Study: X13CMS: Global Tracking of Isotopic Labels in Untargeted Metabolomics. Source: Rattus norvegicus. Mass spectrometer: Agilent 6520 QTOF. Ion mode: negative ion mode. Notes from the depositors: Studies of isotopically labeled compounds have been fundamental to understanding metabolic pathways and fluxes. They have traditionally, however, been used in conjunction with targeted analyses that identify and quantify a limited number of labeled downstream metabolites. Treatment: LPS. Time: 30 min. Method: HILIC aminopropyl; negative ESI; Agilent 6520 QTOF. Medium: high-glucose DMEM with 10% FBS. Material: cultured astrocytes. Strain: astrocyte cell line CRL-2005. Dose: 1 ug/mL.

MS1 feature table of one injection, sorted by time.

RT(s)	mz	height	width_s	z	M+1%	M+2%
1356	89.970	2.7e3	84	-	-	-
1357	454.602	2.7e3	67	-	-	-
1358	155.063	7.4e3	82	-	-	-
1358	320.715	6.4e3	71	-	-	-
1358	462.589	2.3e3	38	-	-	-
1358	690.382	2.2e3	44	-	-	-
1360	524.540	8.1e3	72	-	-	-
1360	528.535	4.0e3	70	-	-	-
1361	242.788	1.0e4	80	-	-	-
1361	612.466	2.8e3	44	-	-	-
1362	388.655	3.0e3	64	-	-	-
1362	392.649	6.0e3	68	-	-	-
1362	142.973	5.1e3	81	-	-	-
1362	87.972	4.0e3	87	-	-	-
1363	244.786	6.2e3	78	-	-	-
1363	394.647	3.3e3	60	-	-	-
1363	556.501	2.4e3	25	-	-	-
1364	542.512	4.8e3	57	-	-	-
1364	72.943	4.1e3	99	-	-	-
1364	336.689	3.7e3	61	-	-	-
1365	674.404	4.4e3	64	-	-	-
1365	408.623	3.4e3	57	-	-	-
1366	468.579	4.5e3	60	-	-	-
1366	484.553	2.3e3	49	-	-	-
1367	390.653	6.1e3	69	-	-	-
1367	540.515	5.4e3	60	-	-	-
1367	130.086	2.7e3	51	-	-	-
1368	202.107	2.6e3	37	-	-	-
1368	248.046	2.6e3	26	-	-	-
1369	334.692	7.3e3	57	-	-	-
1369	329.116	2.9e3	50	-	-	-
1370	330.697	5.0e3	55	-	-	-
1370	482.556	3.1e3	46	-	-	-
1370	480.562	3.0e3	29	-	-	-
1371	676.402	3.2e3	57	-	-	-
1372	466.582	6.1e3	63	-	-	-
1372	256.765	6.0e3	59	-	-	-
1372	260.760	5.3e3	58	-	-	-
1372	410.621	2.3e3	49	-	-	-
1373	332.694	8.9e3	59	-	-	-
1373	538.520	4.0e3	53	-	-	-
1373	544.511	2.7e3	60	-	-	-
1374	330.111	5.1e3	38	1	35	-
1374	616.447	3.0e3	57	-	-	-
1376	258.762	8.7e3	62	-	-	-
1377	172.957	3.6e3	72	-	-	-
1377	406.627	3.2e3	53	-	-	-
1378	783.239	7.7e3	55	1	39	48
1378	210.082	7.5e3	23	-	-	-
1378	358.940	2.7e3	21	-	-	-
1379	160.060	2.5e3	14	-	-	-
1379	618.444	2.3e3	36	-	-	-
1380	186.827	7.3e3	68	-	-	-
1380	283.012	5.6e3	21	1	15	80
1380	291.207	3.9e3	210	-	-	-
1381	319.238	3.5e3	127	-	-	-
1382	131.082	2.9e3	22	-	-	-
1382	356.943	2.7e3	18	-	-	-
1383	199.071	8.0e3	5	-	-	-
1383	248.048	3.0e3	14	-	-	-
1384	184.072	5.5e3	5	-	-	-
1385	326.122	7.1e3	5	-	-	-
1387	87.009	1.0e4	8	-	-	-
1393	266.074	6.0e3	25	-	-	-
1394	134.942	5.1e3	22	-	-	-
1394	155.063	2.9e3	46	-	-	-
1395	158.002	3.5e3	7	-	-	-
1395	298.921	2.6e3	8	-	-	-
1396	118.966	7.7e3	21	-	-	-
1396	231.061	6.0e3	30	-	-	-
1396	155.000	5.5e3	45	-	-	-
1396	285.112	5.1e3	31	-	-	-
1396	174.105	5.1e3	42	-	-	-
1396	255.104	2.5e3	20	-	-	-
1397	385.163	3.7e3	14	-	-	-
1397	215.038	2.9e3	6	-	-	-
1398	315.108	7.1e3	14	-	-	-
1398	158.989	5.6e3	31	-	-	-
1398	300.109	3.1e3	19	-	-	-
1398	207.067	2.7e3	54	-	-	-
1399	320.986	2.6e3	16	-	-	-
1399	282.936	2.3e3	14	-	-	-
1400	131.082	4.3e3	51	-	-	-
1400	306.983	4.1e3	26	-	-	-
1400	390.936	2.4e3	6	-	-	-
1400	298.916	2.3e3	10	-	-	-
1401	224.988	6.5e3	32	-	-	-
1401	119.033	4.9e3	44	-	-	-
1401	322.958	4.1e3	27	-	-	-
1401	99.006	3.0e3	18	-	-	-
1402	209.002	4.6e3	28	-	-	-
1403	158.006	4.0e3	25	-	-	-
1404	390.943	3.0e3	20	-	-	-
1405	143.978	2.3e3	38	-	-	-
1407	406.914	2.2e3	12	-	-	-
1408	215.038	2.5e3	8	-	-	-
1408	244.878	2.2e3	18	-	-	-
1410	144.973	5.4e3	49	-	-	-
1410	308.943	4.1e3	38	-	-	-
1410	292.966	3.7e3	27	-	-	-
1410	240.963	3.2e3	36	-	-	-
1410	281.246	2.5e3	72	-	-	-
1412	194.986	4.7e3	53	-	-	-
1412	324.918	2.7e3	47	-	-	-
1412	268.912	2.4e3	8	-	-	-
1413	210.960	5.2e3	49	-	-	-
1414	378.889	2.9e3	8	-	-	-
1414	392.902	2.5e3	18	-	-	-
1416	241.090	9.7e3	56	-	-	-
1416	326.122	4.1e3	49	1	30	-
1416	376.926	2.4e3	37	-	-	-
1418	222.048	5.8e3	67	-	-	-
1419	226.932	2.4e3	20	-	-	-
1420	352.877	2.5e3	15	-	-	-
1420	91.026	2.3e3	24	-	-	-
1421	392.905	2.5e3	33	-	-	-
1424	294.921	5.4e3	49	-	-	-
1424	278.946	5.1e3	52	-	-	-
1424	310.892	3.1e3	33	-	-	-
1424	328.838	2.2e3	15	-	-	-
1425	240.966	2.5e3	8	-	-	-
1425	462.838	2.3e3	24	-	-	-
1426	84.991	4.3e3	69	-	-	-
1426	114.987	2.3e3	68	-	-	-
1427	120.927	8.5e3	68	-	-	-
1428	262.974	2.7e3	51	-	-	-
1429	336.880	2.6e3	9	-	-	-
1429	438.807	2.3e3	35	-	-	-
1430	325.050	3.0e3	68	-	-	-
1431	506.798	2.3e3	15	-	-	-
1431	238.931	2.3e3	56	-	-	-
1431	328.841	2.3e3	12	-	-	-
1432	362.907	3.8e3	49	-	-	-
1432	100.964	2.7e3	70	-	-	-
1432	352.872	2.7e3	11	-	-	-
1432	268.901	2.2e3	13	-	-	-
1433	340.866	2.3e3	39	-	-	-
1434	378.881	3.6e3	42	-	-	-
1437	270.879	6.5e3	53	-	-	-
1438	186.918	3.0e3	62	-	-	-
1438	137.035	6.1e3	60	-	-	-
1438	268.893	2.3e3	18	-	-	-
1439	338.867	4.8e3	52	-	-	-
1441	420.841	2.3e3	39	-	-	-
1442	336.874	3.7e3	34	-	-	-
1442	252.912	3.7e3	41	-	-	-
1442	286.854	3.5e3	41	-	-	-
1442	272.876	3.2e3	55	-	-	-
1442	422.829	3.0e3	47	-	-	-
1444	254.905	5.2e3	58	-	-	-
1444	532.801	2.5e3	23	-	-	-
1445	189.039	5.3e3	50	-	-	-
1445	356.837	2.4e3	44	-	-	-
1446	129.962	3.4e3	51	-	-	-
1447	354.842	4.3e3	36	-	-	-
1447	516.816	3.8e3	37	-	-	-
1447	256.904	2.9e3	41	-	-	-
1447	322.892	2.5e3	50	-	-	-
1447	600.775	2.4e3	46	-	-	-
1447	406.855	2.3e3	39	-	-	-
1448	404.860	2.6e3	47	-	-	-
1449	46.003	3.4e3	62	-	-	-
1450	584.799	2.3e3	42	-	-	-
1451	348.893	8.6e3	38	-	-	-
1451	296.882	8.3e3	41	-	-	-
1451	332.919	4.9e3	39	-	-	-
1451	448.831	3.6e3	37	-	-	-
1451	500.841	3.3e3	42	-	-	-
1451	307.147	3.2e3	84	-	-	-
1452	238.022	2.8e3	67	-	-	-
1452	490.816	2.3e3	37	-	-	-
1454	130.958	1.0e4	55	-	-	-
1454	364.868	8.7e3	39	-	-	-
1454	212.920	6.2e3	42	-	-	-
1454	380.847	3.5e3	39	-	-	-
1454	416.880	3.3e3	31	-	-	-
1454	298.883	2.2e3	29	-	-	-
1454	320.898	3.1e3	47	-	-	-
1454	236.938	2.9e3	45	-	-	-
1455	180.972	1.0e4	52	-	-	-
1455	432.855	4.8e3	38	-	-	-
1455	370.049	4.0e3	18	-	-	-
1455	420.835	2.7e3	19	-	-	-
1456	366.866	2.5e3	23	-	-	-
1457	248.959	7.1e3	41	-	-	-
1457	386.022	2.4e3	18	-	-	-
1458	268.888	2.3e3	8	-	-	-
1460	113.988	5.1e3	57	-	-	-
1460	256.079	2.7e3	29	-	-	-
1461	91.004	5.4e3	51	-	-	-
1462	116.071	2.9e3	481	-	-	-
1463	103.039	8.6e3	22	-	-	-
1463	278.122	5.0e3	46	-	-	-
1464	353.915	2.7e3	13	-	-	-
1464	329.266	2.4e3	86	-	-	-
1465	531.869	2.5e3	12	-	-	-
1465	499.915	2.2e3	13	-	-	-
1466	347.969	7.2e3	12	-	-	-
1466	431.930	5.3e3	12	-	-	-
1466	447.905	4.8e3	13	-	-	-
